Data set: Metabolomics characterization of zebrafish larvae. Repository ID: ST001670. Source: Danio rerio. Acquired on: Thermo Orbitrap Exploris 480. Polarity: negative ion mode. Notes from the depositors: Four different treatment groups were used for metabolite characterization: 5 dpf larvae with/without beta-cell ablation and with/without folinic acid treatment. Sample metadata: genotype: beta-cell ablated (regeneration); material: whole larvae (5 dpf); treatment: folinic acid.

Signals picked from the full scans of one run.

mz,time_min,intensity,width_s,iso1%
602.302,3.62,1.2e6,11,36
254.991,3.63,8.0e5,35,11
93.009,3.66,8.9e5,8,-
222.077,3.69,9.3e6,36,12
220.084,3.69,6.8e6,28,10
238.996,3.69,3.3e6,33,8
556.318,3.69,2.9e6,11,30
253.012,3.69,2.8e6,34,10
271.023,3.69,1.6e6,32,9
256.061,3.69,1.2e6,22,-
362.101,3.69,1.1e6,17,20
436.283,3.69,9.5e5,10,19
554.302,3.69,7.2e5,13,27
376.080,3.69,7.0e5,29,-
93.009,3.74,7.3e5,7,-
558.334,3.77,2.3e6,9,26
537.331,3.78,8.1e5,14,32
530.302,3.79,8.5e6,10,26
93.009,3.84,8.3e5,5,-
181.051,3.85,2.8e6,51,-
218.068,3.85,1.3e6,25,-
175.025,3.86,1.0e6,39,-
886.515,3.87,7.3e5,13,54
85.004,3.89,8.9e5,10,-
99.009,3.92,7.5e5,20,-
480.310,3.93,6.2e6,8,25
203.020,3.93,1.8e6,39,8
288.065,3.93,1.1e6,16,-
341.107,3.93,7.3e5,59,-
252.088,3.95,9.8e6,13,13
117.028,3.95,1.8e6,19,-
124.991,3.95,7.9e5,6,-
292.069,3.96,1.7e6,28,-
452.278,3.99,2.0e6,8,23
241.119,4.00,1.4e6,27,14
93.009,4.02,9.0e5,20,-
85.004,4.07,7.2e5,11,-
145.963,4.29,2.5e6,43,-
93.009,4.32,8.6e5,3,-
103.040,4.33,3.1e6,18,-
